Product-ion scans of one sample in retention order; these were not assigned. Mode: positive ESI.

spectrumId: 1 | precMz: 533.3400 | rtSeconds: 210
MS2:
89.0731:46
133.0860:100
144.0787:31
233.0719:30
298.6780:31
398.8583:28
507.5118:45
524.8235:36
527.3101:40
527.7998:31
//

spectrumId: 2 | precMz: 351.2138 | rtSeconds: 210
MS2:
118.0869:22
127.0781:20
133.0838:20
145.0991:20
170.1799:27
331.2151:29
338.8858:21
349.1595:37
349.1925:45
351.2124:100
//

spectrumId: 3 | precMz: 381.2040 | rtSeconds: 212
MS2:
111.0425:12
124.0812:10
133.0876:11
177.1145:12
210.1126:9
251.0794:10
262.1284:10
283.1759:10
379.1982:100
381.2040:43
//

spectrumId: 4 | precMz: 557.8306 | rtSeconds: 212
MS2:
89.0607:38
117.0899:10
133.0861:100
177.1120:76
199.1267:17
219.1222:8
221.1387:36
239.1486:14
265.1686:13
549.3237:9
//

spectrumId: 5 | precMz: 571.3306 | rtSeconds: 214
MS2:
89.0592:36
117.0914:19
133.0870:100
134.0892:12
144.0798:11
177.1116:43
188.1014:11
210.1136:14
221.1391:14
254.1390:18
//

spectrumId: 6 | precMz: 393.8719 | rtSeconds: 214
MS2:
89.0609:59
102.0667:15
133.0857:100
134.0873:11
155.0998:31
177.1130:70
221.1357:23
233.0703:13
327.2007:13
392.1992:10
//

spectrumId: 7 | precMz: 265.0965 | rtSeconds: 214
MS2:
152.0482:6
200.9291:5
210.0569:5
211.0599:7
215.0559:5
243.0568:6
247.0861:21
251.1157:6
263.2000:7
265.0958:100
//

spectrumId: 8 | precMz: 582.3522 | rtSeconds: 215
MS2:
89.0601:44
117.0905:9
124.0804:8
133.0858:100
175.0958:8
177.1118:75
199.1254:10
221.1383:34
243.1490:7
283.1762:12
//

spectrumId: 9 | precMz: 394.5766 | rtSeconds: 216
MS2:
89.0593:54
133.0856:100
155.0994:15
177.1120:42
187.1448:10
188.1132:9
221.1358:28
240.1536:10
283.1822:18
327.2033:12
//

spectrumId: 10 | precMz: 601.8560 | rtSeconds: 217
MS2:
89.0600:68
133.0865:100
155.0974:10
175.0973:11
177.1118:64
219.1257:9
221.1390:41
239.1499:8
283.1786:12
327.1992:15
//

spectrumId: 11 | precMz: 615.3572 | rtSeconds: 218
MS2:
89.0594:49
133.0858:100
175.0948:19
177.1124:85
221.1378:33
243.1477:15
276.1566:16
283.1730:27
613.3804:20
615.3555:17
//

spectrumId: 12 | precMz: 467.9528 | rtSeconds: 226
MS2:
89.0598:62
133.0864:100
146.0941:24
155.0981:26
166.0898:23
177.1113:93
178.1151:19
199.1253:24
221.1382:26
265.1653:17
//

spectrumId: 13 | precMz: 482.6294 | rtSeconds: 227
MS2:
89.0605:64
131.0693:12
133.0865:100
134.0878:10
166.0883:11
177.1118:65
199.1281:13
221.1407:22
265.1677:9
283.1780:15
//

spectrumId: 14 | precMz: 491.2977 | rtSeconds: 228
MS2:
89.0598:77
102.0689:10
131.0705:10
133.0871:100
134.0881:16
155.0988:10
177.1128:51
221.1396:12
239.1488:11
283.1758:14
//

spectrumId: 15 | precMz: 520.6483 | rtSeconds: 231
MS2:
89.0599:50
102.0665:13
117.0914:12
133.0867:100
175.0987:13
177.1113:84
221.1385:31
371.2197:14
498.4922:19
507.4937:19
//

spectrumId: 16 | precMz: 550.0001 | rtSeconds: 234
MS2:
89.0620:28
131.0678:11
133.0858:100
164.1032:13
175.0979:21
177.1114:37
221.1416:15
265.1590:15
309.1895:10
455.4970:12
//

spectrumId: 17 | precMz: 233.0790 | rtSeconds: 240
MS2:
151.0762:6
169.1188:7
191.0204:7
201.1210:10
233.0755:100
//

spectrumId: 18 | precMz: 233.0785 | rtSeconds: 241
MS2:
105.0738:6
147.9921:3
167.0535:9
175.1093:3
190.0962:8
209.9470:8
215.1620:8
216.9446:10
233.0790:100
//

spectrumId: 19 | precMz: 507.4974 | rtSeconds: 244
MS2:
218.9752:28
356.8561:22
380.1271:21
422.9131:21
480.2845:26
490.0558:20
497.4328:40
498.4892:47
505.2729:28
507.5049:100
//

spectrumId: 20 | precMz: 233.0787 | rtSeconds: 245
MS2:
184.9403:17
188.9296:7
211.9550:12
213.1091:10
233.0776:100
//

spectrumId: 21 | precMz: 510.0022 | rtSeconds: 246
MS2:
101.0599:19
225.0362:12
335.0986:12
431.9700:12
451.4949:14
498.4932:38
499.0587:12
507.3081:20
507.4972:100
507.9923:15
//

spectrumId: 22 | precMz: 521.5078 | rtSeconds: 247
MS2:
261.1127:46
342.9119:36
442.4806:57
451.4987:40
456.7435:36
498.5164:49
503.4161:32
507.4938:100
508.0086:50
510.2621:32
//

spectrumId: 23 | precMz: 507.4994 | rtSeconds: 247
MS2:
181.0436:24
190.1129:18
207.1067:21
228.9169:18
295.8745:18
443.9005:19
488.8238:23
498.4850:47
498.9967:37
507.5015:100
//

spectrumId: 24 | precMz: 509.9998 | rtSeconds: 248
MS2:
147.1016:25
229.9210:22
238.9521:18
375.1695:18
393.7862:19
498.4879:57
498.9957:51
500.4915:18
501.4928:20
507.4965:100
//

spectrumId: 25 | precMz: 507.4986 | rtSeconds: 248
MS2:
103.0739:21
124.0838:16
127.1127:19
229.9351:14
261.1138:22
395.4809:14
455.8673:14
498.4912:53
499.0059:17
507.4948:100
//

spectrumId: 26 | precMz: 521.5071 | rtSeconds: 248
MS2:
320.9160:42
395.4792:28
424.4706:27
431.9447:33
466.8130:27
498.4958:40
507.5017:100
508.0041:52
519.2928:43
519.8082:44
//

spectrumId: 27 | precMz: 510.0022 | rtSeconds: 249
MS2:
283.1752:14
298.2364:13
391.2401:14
498.4878:15
498.5308:14
499.0004:19
507.2893:31
507.5004:100
507.7978:15
507.9967:16
//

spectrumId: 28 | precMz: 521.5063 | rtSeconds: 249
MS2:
103.0729:20
147.1057:22
147.1254:17
267.1569:24
451.9961:21
498.4906:90
507.5020:100
508.0198:34
519.3003:27
519.3287:53
//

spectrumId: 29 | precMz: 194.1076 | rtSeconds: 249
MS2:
93.0666:22
121.1066:28
147.1199:30
149.1323:24
153.0689:35
169.9953:26
170.9657:32
174.9621:22
176.9830:100
//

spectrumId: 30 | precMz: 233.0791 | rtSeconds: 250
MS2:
173.9706:100
185.9317:72
192.1430:25
193.0073:85
197.9633:77
207.0033:54
216.9683:66
218.1135:45
//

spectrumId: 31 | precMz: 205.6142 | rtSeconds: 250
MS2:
139.0528:38
142.0860:30
143.0499:28
146.9962:21
158.0886:21
185.0943:26
194.1061:68
199.0380:22
203.1104:100
204.0612:30
//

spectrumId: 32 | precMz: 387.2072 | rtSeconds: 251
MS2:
169.1052:15
256.1580:13
287.1234:17
287.1573:13
312.8824:15
334.8622:21
351.1852:16
369.1900:26
385.1732:16
387.2047:100
//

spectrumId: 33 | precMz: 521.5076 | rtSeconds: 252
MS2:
133.0853:22
327.0892:16
395.4844:15
453.9466:15
498.4974:30
499.0031:24
502.2727:15
507.4937:100
519.0001:16
519.3062:19
//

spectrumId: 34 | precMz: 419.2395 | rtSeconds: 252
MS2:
87.0414:16
93.0658:15
118.0995:15
182.0551:19
184.1324:15
207.1388:17
306.9041:17
354.9125:23
359.9987:23
419.2422:100
//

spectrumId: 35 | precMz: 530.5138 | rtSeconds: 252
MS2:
155.1066:22
161.1128:25
191.1281:45
208.0771:24
246.9164:24
419.8399:24
475.9909:23
507.1540:22
507.4890:100
519.0039:22
//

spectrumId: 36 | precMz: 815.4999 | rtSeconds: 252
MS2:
123.0794:10
137.0643:8
147.0899:10
279.8615:8
387.2188:8
575.3026:7
663.3514:9
692.5211:9
779.4224:10
815.4962:100
//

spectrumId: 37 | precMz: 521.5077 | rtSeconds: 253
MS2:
248.9200:19
431.9440:13
451.4795:14
498.4874:16
498.9935:22
507.4020:16
507.5030:100
507.9963:33
516.4985:19
519.3345:33
//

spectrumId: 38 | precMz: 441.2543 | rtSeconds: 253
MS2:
117.0904:12
140.9715:14
183.1595:13
261.0742:14
319.1711:14
319.3849:13
367.2366:12
439.2209:14
439.2510:17
441.2560:100
//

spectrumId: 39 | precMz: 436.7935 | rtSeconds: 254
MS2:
103.0751:26
117.0916:34
165.1141:14
218.0077:14
285.1560:14
414.7428:13
435.1653:100
435.2145:20
435.2799:92
436.7949:22
//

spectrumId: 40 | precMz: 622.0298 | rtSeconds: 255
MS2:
103.0772:16
248.9158:9
331.9551:6
351.9655:7
393.9661:11
399.8503:8
477.9838:7
540.0251:7
558.0535:7
622.0323:100
//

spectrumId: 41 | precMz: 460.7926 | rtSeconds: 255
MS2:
103.0760:84
117.0914:100
133.0934:26
177.1146:45
202.1185:38
222.0726:27
222.1582:32
244.0703:29
381.6786:33
460.7908:89
//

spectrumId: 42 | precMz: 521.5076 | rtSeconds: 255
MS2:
133.0868:36
239.1481:17
365.1039:16
451.4905:34
498.4899:47
498.9883:25
507.5022:100
516.5054:26
519.0125:32
519.3172:24
//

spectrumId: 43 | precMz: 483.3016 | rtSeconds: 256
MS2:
103.0740:100
195.1326:40
277.0999:39
311.1888:38
361.1855:37
400.1237:38
410.8514:45
449.2786:39
464.8651:60
481.2245:48
//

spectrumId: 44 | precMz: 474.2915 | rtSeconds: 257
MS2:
89.0609:65
103.0744:100
117.0925:67
133.0852:36
165.0976:47
177.1106:50
177.1260:42
236.1576:39
354.2600:38
472.3486:39
//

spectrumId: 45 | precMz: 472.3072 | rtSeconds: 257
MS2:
103.0730:42
117.0926:50
133.0836:39
147.1008:100
177.1098:30
222.1468:33
233.7956:33
263.0815:40
470.2732:41
470.7838:29
//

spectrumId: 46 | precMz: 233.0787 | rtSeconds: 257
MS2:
173.0414:6
174.0652:7
180.8408:4
187.0813:4
204.9491:6
217.1042:9
217.1625:10
233.0788:100
//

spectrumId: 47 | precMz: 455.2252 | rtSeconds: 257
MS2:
147.1032:27
151.0859:22
202.1026:18
211.0896:28
254.1286:23
309.1509:19
322.1580:24
343.4223:23
453.2345:23
455.2213:100
//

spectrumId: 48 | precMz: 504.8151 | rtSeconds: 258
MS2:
103.0763:100
104.0802:32
117.0900:31
147.1003:48
148.1036:22
161.1618:20
177.1138:29
209.1397:20
253.1567:36
467.9834:20
//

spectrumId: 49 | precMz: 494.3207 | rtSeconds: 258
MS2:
103.0759:100
117.0885:43
133.0859:78
147.1025:51
207.0608:34
221.1480:37
222.8967:33
275.8555:35
446.8320:31
491.3224:50
//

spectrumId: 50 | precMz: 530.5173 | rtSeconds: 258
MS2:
103.0788:81
123.1171:61
390.8633:59
444.3163:59
498.1516:56
509.1125:67
519.0031:100
527.3087:67
527.8193:72
528.3489:78
//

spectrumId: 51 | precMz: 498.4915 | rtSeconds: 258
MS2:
103.0763:100
147.1069:75
223.1598:42
307.0543:47
322.1086:59
379.1510:44
406.1994:42
420.3327:41
481.9958:52
489.9794:41
//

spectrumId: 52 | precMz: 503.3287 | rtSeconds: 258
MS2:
103.0754:56
133.0851:100
147.0981:54
161.1184:55
177.1102:66
191.1259:43
374.8554:50
402.4607:47
465.1266:41
485.2950:74
//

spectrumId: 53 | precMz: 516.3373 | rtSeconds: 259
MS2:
103.0751:74
131.0853:41
133.0893:100
248.9227:67
279.1152:48
421.2410:42
442.4766:43
498.4962:90
514.3015:53
514.7980:65
//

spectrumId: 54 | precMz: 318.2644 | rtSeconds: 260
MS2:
95.0854:17
167.0688:13
199.1682:100
229.0749:11
235.1668:15
269.1113:19
283.1727:18
284.1724:26
304.8892:16
316.2436:19
//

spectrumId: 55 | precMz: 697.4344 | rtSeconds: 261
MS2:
177.0991:3
315.0930:4
335.0880:4
345.0634:3
367.1913:3
474.3105:3
506.1370:3
668.4296:5
694.4786:7
697.4319:100
//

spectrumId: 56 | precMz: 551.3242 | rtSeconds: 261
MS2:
103.0750:23
133.0847:15
165.1094:15
177.1120:12
265.1757:12
352.2307:11
398.7204:11
548.8489:16
549.3017:22
551.3201:100
//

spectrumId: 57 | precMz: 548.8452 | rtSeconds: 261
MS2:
103.0731:54
117.0901:80
135.0934:39
177.1134:42
291.1680:42
327.2057:43
462.1422:41
487.8555:50
547.2921:41
548.8383:100
//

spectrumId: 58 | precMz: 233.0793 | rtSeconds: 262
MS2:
169.0375:9
221.0932:11
231.0574:9
233.0768:100
//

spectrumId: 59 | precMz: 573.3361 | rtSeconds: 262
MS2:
103.0757:27
117.0918:18
131.0719:11
147.1032:11
177.1100:17
182.0940:16
235.1512:11
246.1444:13
570.8520:12
573.3322:100
//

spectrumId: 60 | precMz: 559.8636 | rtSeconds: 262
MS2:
103.0762:97
117.0883:100
133.0858:42
147.1030:67
177.1181:34
203.1461:31
368.8681:33
450.1944:28
475.7264:33
558.3350:75
//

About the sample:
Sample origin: Homo sapiens
Instrument: maXis
Preparation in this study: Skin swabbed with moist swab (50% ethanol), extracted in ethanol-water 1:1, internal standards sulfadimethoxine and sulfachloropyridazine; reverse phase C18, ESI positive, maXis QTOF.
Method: C18 reverse phase, ESI positive, maXis
Extract: ethanol-water 1:1
Clinical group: healthy
Material: facial skin swab
Project: Shiseido skin samples
MassIVE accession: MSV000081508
